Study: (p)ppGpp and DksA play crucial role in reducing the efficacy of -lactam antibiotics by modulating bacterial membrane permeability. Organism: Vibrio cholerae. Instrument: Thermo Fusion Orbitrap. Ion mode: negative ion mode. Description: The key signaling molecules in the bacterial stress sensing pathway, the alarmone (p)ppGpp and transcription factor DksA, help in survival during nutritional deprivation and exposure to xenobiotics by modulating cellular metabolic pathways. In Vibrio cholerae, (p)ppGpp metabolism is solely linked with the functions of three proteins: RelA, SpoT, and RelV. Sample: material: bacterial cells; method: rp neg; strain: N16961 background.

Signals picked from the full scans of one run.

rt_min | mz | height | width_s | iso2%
3.44 | 266.8509 | 4.5e3 | 44 | -
3.44 | 211.8309 | 4.0e3 | 28 | -
3.44 | 128.8779 | 3.9e3 | 71 | -
3.44 | 437.8487 | 3.5e3 | 28 | -
3.44 | 520.9106 | 3.4e3 | 34 | -
3.44 | 282.8801 | 3.4e3 | 21 | -
3.47 | 325.8623 | 1.4e4 | 80 | -
3.47 | 343.8937 | 7.0e3 | 51 | -
3.47 | 411.8812 | 6.7e3 | 96 | -
3.47 | 392.8684 | 6.1e3 | 64 | -
3.47 | 161.8756 | 6.1e3 | 35 | -
3.47 | 191.9317 | 5.1e3 | 110 | -
3.47 | 556.8164 | 4.8e3 | 37 | -
3.47 | 331.1626 | 4.5e3 | 12 | -
3.47 | 117.9357 | 3.6e3 | 14 | -
3.47 | 123.0198 | 3.3e3 | 18 | -
3.47 | 190.0179 | 3.3e3 | 16 | -
3.47 | 437.8315 | 3.3e3 | 18 | -
3.47 | 303.8963 | 3.2e3 | 28 | -
3.47 | 336.8908 | 3.2e3 | 14 | -
3.47 | 388.8742 | 3.0e3 | 19 | -
3.50 | 121.9439 | 1.5e4 | 81 | -
3.50 | 265.9508 | 9.6e3 | 78 | -
3.50 | 361.8724 | 5.7e3 | 81 | -
3.50 | 177.8447 | 4.6e3 | 67 | -
3.50 | 158.0457 | 3.7e3 | 11 | -
3.50 | 463.8961 | 3.7e3 | 21 | -
3.50 | 511.8531 | 3.6e3 | 21 | -
3.50 | 300.9024 | 3.5e3 | 19 | -
3.50 | 247.8849 | 3.4e3 | 19 | -
3.50 | 112.0038 | 3.4e3 | 34 | -
3.53 | 371.9012 | 2.5e4 | 81 | -
3.53 | 91.0135 | 1.7e4 | 7 | -
3.53 | 130.9835 | 1.1e4 | 69 | -
3.53 | 148.0613 | 6.3e3 | 57 | -
3.53 | 90.7730 | 5.8e3 | 37 | -
3.53 | 156.8948 | 4.1e3 | 9 | -
3.53 | 130.9575 | 3.1e3 | 16 | -
3.53 | 350.9285 | 2.7e3 | 30 | -
3.56 | 367.0621 | 2.6e4 | 7 | -
3.56 | 418.0597 | 9.5e3 | 7 | -
3.56 | 188.0565 | 8.5e3 | 7 | -
3.56 | 243.9562 | 5.4e3 | 92 | -
3.56 | 370.8863 | 4.8e3 | 85 | -
3.56 | 215.1289 | 2.9e3 | 25 | -
3.56 | 232.9446 | 2.8e3 | 11 | -
3.56 | 281.8540 | 2.8e3 | 21 | -
3.59 | 117.9285 | 3.0e4 | 163 | -
3.59 | 112.9991 | 1.7e4 | 175 | -
3.59 | 170.0458 | 7.0e3 | 11 | -
3.59 | 297.8275 | 4.7e3 | 14 | -
3.59 | 94.9248 | 4.6e3 | 32 | -
3.59 | 507.8761 | 3.9e3 | 65 | -
3.59 | 291.8837 | 3.2e3 | 18 | -
3.59 | 159.0073 | 3.0e3 | 18 | -
3.62 | 290.0632 | 3.1e4 | 9 | -
3.62 | 127.0148 | 1.8e4 | 452 | -
3.62 | 749.1329 | 9.1e3 | 14 | -
3.62 | 166.9242 | 6.0e3 | 131 | -
3.62 | 297.9008 | 5.5e3 | 57 | -
3.62 | 253.8269 | 5.0e3 | 76 | -
3.62 | 186.9340 | 4.7e3 | 16 | -
3.62 | 263.8557 | 4.6e3 | 25 | -
3.62 | 136.8933 | 4.5e3 | 14 | -
3.62 | 174.0019 | 4.2e3 | 28 | -
3.62 | 168.9489 | 3.3e3 | 21 | -
3.65 | 116.0351 | 3.0e4 | 234 | -
3.65 | 689.0881 | 1.7e4 | 23 | -
3.65 | 375.8781 | 1.5e4 | 78 | -
3.65 | 298.0699 | 6.7e3 | 7 | -
3.65 | 652.0819 | 6.0e3 | 14 | -
3.65 | 115.0147 | 5.7e3 | 237 | -
3.65 | 367.9068 | 5.5e3 | 32 | -
3.65 | 181.9174 | 5.1e3 | 80 | -
3.65 | 208.9368 | 4.4e3 | 41 | -
3.65 | 261.8134 | 3.7e3 | 65 | -
3.65 | 350.8584 | 3.7e3 | 25 | -
3.65 | 410.8123 | 2.9e3 | 18 | -
3.68 | 258.9161 | 2.4e4 | 83 | -
3.68 | 90.9931 | 2.1e4 | 9 | -
3.68 | 91.0142 | 1.8e4 | 14 | -
3.68 | 394.8909 | 1.3e4 | 69 | -
3.68 | 259.9338 | 1.2e4 | 65 | -
3.68 | 142.0508 | 9.8e3 | 166 | -
3.68 | 327.9213 | 5.3e3 | 18 | -
3.68 | 384.8623 | 5.0e3 | 18 | -
3.68 | 362.9411 | 5.0e3 | 32 | -
3.68 | 700.0781 | 4.8e3 | 28 | -
3.68 | 365.8889 | 4.3e3 | 14 | -
3.68 | 433.8369 | 3.9e3 | 35 | -
3.68 | 228.9635 | 3.2e3 | 12 | -
3.68 | 192.9327 | 2.7e3 | 9 | -
3.71 | 400.0798 | 2.2e4 | 5 | -
3.71 | 316.9481 | 2.0e4 | 78 | -
3.71 | 197.9632 | 1.1e4 | 80 | -
3.71 | 269.8452 | 7.2e3 | 48 | -
3.71 | 90.7735 | 5.6e3 | 14 | -
3.71 | 207.9761 | 4.9e3 | 223 | -
3.71 | 195.8551 | 4.2e3 | 14 | -
3.71 | 128.8779 | 4.1e3 | 14 | -
3.71 | 263.9556 | 4.0e3 | 76 | -
3.71 | 138.9067 | 3.9e3 | 9 | -
3.71 | 211.9145 | 3.8e3 | 14 | -
3.71 | 94.9947 | 3.1e3 | 16 | -
3.74 | 111.0198 | 3.5e4 | 65 | -
3.74 | 315.8335 | 1.5e4 | 12 | -
3.74 | 170.8332 | 1.3e4 | 35 | -
3.74 | 230.0671 | 1.2e4 | 7 | -
3.74 | 148.9701 | 1.1e4 | 74 | -
3.74 | 376.0665 | 1.1e4 | 7 | -
3.74 | 443.8655 | 9.4e3 | 78 | -
3.74 | 223.8395 | 7.5e3 | 71 | -
3.74 | 168.8361 | 7.3e3 | 46 | -
3.74 | 172.8301 | 6.7e3 | 21 | -
3.74 | 153.8998 | 6.4e3 | 48 | -
3.74 | 163.0399 | 6.3e3 | 16 | -
3.74 | 258.8191 | 5.4e3 | 78 | -
3.74 | 88.0120 | 4.2e3 | 25 | -
3.74 | 192.9589 | 3.4e3 | 11 | -
3.74 | 166.8331 | 3.4e3 | 14 | -
3.74 | 201.1132 | 3.3e3 | 51 | -
3.74 | 307.8958 | 2.9e3 | 9 | -
3.74 | 274.1411 | 2.9e3 | 9 | -
3.77 | 164.8360 | 2.9e4 | 19 | -
3.77 | 127.0399 | 2.8e4 | 7 | -
3.77 | 197.8898 | 2.0e4 | 81 | -
3.77 | 230.0283 | 1.7e4 | 7 | -
3.77 | 307.8907 | 1.7e4 | 81 | -
3.77 | 551.0824 | 1.3e4 | 11 | -
3.77 | 185.8656 | 9.3e3 | 28 | -
3.77 | 158.8466 | 9.1e3 | 7 | -
3.77 | 141.8679 | 9.0e3 | 71 | -
3.77 | 143.8650 | 8.2e3 | 18 | -
3.77 | 99.0450 | 7.7e3 | 16 | -
3.77 | 147.9628 | 6.5e3 | 73 | -
3.77 | 126.8808 | 6.2e3 | 19 | -
3.77 | 460.8559 | 5.9e3 | 53 | -
3.77 | 466.0522 | 5.9e3 | 7 | -
3.77 | 197.8522 | 4.7e3 | 69 | -
3.77 | 346.0560 | 4.7e3 | 12 | -
3.77 | 514.8937 | 4.0e3 | 53 | -
3.77 | 229.0120 | 4.0e3 | 34 | -
3.77 | 297.8618 | 4.0e3 | 35 | -
3.77 | 141.0192 | 3.7e3 | 99 | -
3.77 | 172.8320 | 3.4e3 | 37 | -
3.80 | 191.9462 | 2.7e4 | 97 | -
3.80 | 207.9187 | 2.2e4 | 103 | -
3.80 | 333.9383 | 1.0e4 | 51 | -
3.80 | 163.9286 | 7.6e3 | 88 | -
3.80 | 320.8865 | 7.2e3 | 41 | -
3.80 | 421.8837 | 6.8e3 | 83 | -
3.80 | 395.9088 | 5.3e3 | 39 | -
3.80 | 446.9061 | 4.5e3 | 19 | -
3.83 | 104.9537 | 2.1e4 | 97 | -
3.83 | 535.6179 | 1.9e4 | 9 | -
3.83 | 91.0145 | 1.3e4 | 5 | -
3.83 | 146.9613 | 1.3e4 | 27 | -
3.83 | 175.9686 | 8.7e3 | 88 | -
3.83 | 185.0455 | 8.7e3 | 11 | -
3.83 | 207.0510 | 8.6e3 | 50 | -
3.83 | 238.1086 | 5.8e3 | 27 | -
3.83 | 401.9258 | 5.3e3 | 76 | -
3.83 | 211.9181 | 4.1e3 | 25 | -
3.86 | 178.0873 | 6.3e3 | 19 | -
3.89 | 327.0293 | 2.4e4 | 7 | -
3.89 | 471.0359 | 1.5e4 | 9 | -
3.89 | 357.1054 | 9.8e3 | 9 | -
3.89 | 393.0198 | 8.4e3 | 9 | -
3.89 | 467.0820 | 5.2e3 | 7 | -
3.89 | 478.0577 | 3.3e3 | 14 | -
3.95 | 640.1349 | 2.7e4 | 7 | -
3.95 | 580.1300 | 2.3e4 | 5 | -
3.98 | 376.0666 | 1.4e4 | 7 | -
3.98 | 351.0686 | 8.7e3 | 12 | -
3.98 | 593.1566 | 8.2e3 | 9 | -
3.98 | 476.9896 | 8.0e3 | 7 | -
4.01 | 115.9205 | 3.3e4 | 21 | -
4.01 | 878.1759 | 2.6e4 | 18 | -
4.01 | 376.0804 | 9.7e3 | 7 | -
4.01 | 136.8625 | 7.9e3 | 7 | -
4.01 | 111.0086 | 3.7e3 | 42 | -
4.03 | 200.0565 | 1.5e4 | 7 | -
4.03 | 465.0399 | 1.4e4 | 12 | -
4.03 | 179.9362 | 1.1e4 | 71 | -
4.03 | 900.1574 | 9.6e3 | 14 | -
4.03 | 199.8994 | 6.0e3 | 35 | -
4.03 | 242.8876 | 5.0e3 | 66 | -
4.03 | 443.8309 | 4.7e3 | 19 | -
4.03 | 189.8706 | 4.3e3 | 14 | -
4.06 | 205.8396 | 3.6e4 | 21 | -
4.06 | 207.8367 | 3.5e4 | 19 | -
4.06 | 221.8425 | 3.2e4 | 14 | -
4.06 | 192.9288 | 2.7e4 | 71 | -
4.06 | 197.8079 | 2.6e4 | 12 | -
4.06 | 229.8743 | 2.5e4 | 142 | -
4.06 | 134.8647 | 2.2e4 | 191 | -
4.06 | 257.9137 | 1.9e4 | 131 | -
4.06 | 134.8660 | 1.6e4 | 183 | -
4.06 | 199.8050 | 1.1e4 | 23 | -
4.06 | 209.8338 | 1.1e4 | 19 | -
